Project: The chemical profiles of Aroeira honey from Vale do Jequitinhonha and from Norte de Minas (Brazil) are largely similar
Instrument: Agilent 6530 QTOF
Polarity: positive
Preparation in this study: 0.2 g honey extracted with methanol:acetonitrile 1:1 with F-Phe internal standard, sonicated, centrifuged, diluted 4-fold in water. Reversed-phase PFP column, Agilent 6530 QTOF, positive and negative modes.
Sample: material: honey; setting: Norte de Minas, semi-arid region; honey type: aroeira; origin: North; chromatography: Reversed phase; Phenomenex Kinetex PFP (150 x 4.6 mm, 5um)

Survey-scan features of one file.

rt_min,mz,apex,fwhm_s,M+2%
11.19,126.967,1.3e3,15,-
11.19,349.176,1.1e3,5,-
11.19,331.173,1.1e3,5,-
11.20,105.069,2.8e3,6,-
11.20,165.090,2.5e3,6,-
11.20,100.932,1.8e3,21,-
11.20,134.892,1.2e3,24,-
11.21,289.129,1.1e3,5,-
11.21,363.115,9.8e2,5,-
11.21,133.066,9.7e2,3,-
11.21,251.088,2.8e3,6,-
11.21,294.132,2.2e3,6,-
11.21,305.063,2.0e3,5,-
11.21,248.093,1.3e3,4,-
11.21,371.127,1.1e3,4,-
11.21,162.111,9.7e2,16,-
11.22,483.176,3.2e3,7,-
11.22,182.189,1.6e3,6,-
11.22,146.060,1.6e3,9,-
11.22,459.163,1.5e3,2,-
11.22,267.111,1.3e3,6,-
11.22,445.180,1.2e3,6,-
11.22,361.184,1.1e3,10,-
11.22,269.135,1.0e3,12,-
11.23,160.990,3.0e3,7,-
11.23,371.163,1.9e3,11,-
11.23,348.087,1.2e3,12,-
11.23,312.123,1.1e3,6,-
11.23,441.297,1.1e3,8,-
11.24,229.141,1.6e3,6,-
11.24,441.803,1.4e3,11,-
11.24,175.117,1.0e3,9,-
11.25,299.138,2.3e3,4,-
11.25,350.103,1.3e3,12,-
11.25,133.101,1.1e3,10,-
11.25,105.033,1.1e3,17,-
11.25,331.103,1.1e3,9,-
11.26,489.162,1.2e3,4,-
11.26,429.237,1.0e3,3,-
11.27,231.150,1.4e3,4,-
11.27,245.080,1.3e3,3,-
11.27,321.125,1.3e3,6,-
11.27,261.128,1.1e3,4,-
11.27,449.790,1.6e3,44,-
11.27,231.146,1.3e3,4,-
11.28,144.044,2.4e3,6,-
11.28,255.086,1.4e3,6,-
11.28,274.172,1.3e3,3,-
11.28,309.127,1.0e3,5,-
11.29,135.043,2.2e3,9,-
11.29,195.101,1.1e3,5,-
11.29,249.109,9.7e2,6,-
11.30,253.104,2.2e3,6,-
11.30,118.065,2.0e3,8,-
11.30,159.082,1.6e3,29,-
11.30,186.092,1.2e3,5,-
11.30,155.108,1.0e3,5,-
11.30,104.107,9.9e2,19,-
11.30,143.063,9.6e2,12,-
11.31,109.101,3.9e3,8,-
11.31,239.124,1.9e3,12,-
11.31,134.894,1.1e3,4,-
11.31,419.314,1.0e3,14,-
11.32,446.171,1.9e3,7,-
11.32,211.064,1.4e3,9,-
11.32,109.072,1.3e3,13,-
11.32,133.064,9.9e2,7,-
11.32,223.062,9.8e2,6,-
11.32,211.128,1.6e3,6,-
11.32,373.183,1.2e3,6,-
11.32,147.078,1.1e3,7,-
11.32,277.071,1.1e3,6,-
11.32,317.116,1.0e3,9,-
11.33,267.119,3.5e3,4,-
11.33,271.151,1.9e3,8,-
11.33,153.131,1.6e3,4,-
11.33,135.116,1.6e3,13,-
11.33,369.061,1.4e3,9,-
11.33,182.191,1.2e3,4,-
11.34,299.110,1.5e3,7,-
11.34,254.081,1.5e3,5,-
11.34,227.126,1.4e3,4,-
11.34,200.106,1.3e3,3,-
11.35,273.100,1.6e3,7,-
11.35,111.043,1.5e3,12,-
11.35,384.194,1.0e3,5,-
11.35,141.958,9.6e2,5,-
11.36,167.034,1.7e3,25,-
11.36,289.130,1.3e3,4,-
11.36,198.127,1.3e3,17,-
11.36,348.125,1.2e3,8,-
11.36,341.268,1.1e3,10,-
11.36,119.085,1.1e3,9,-
11.36,473.826,1.1e3,5,-
11.36,300.086,1.0e3,4,-
11.37,362.191,4.1e3,4,-
11.37,241.943,2.1e3,34,-
11.37,141.089,2.0e3,4,-
11.37,247.089,1.1e3,4,-
11.37,130.066,1.1e3,4,-
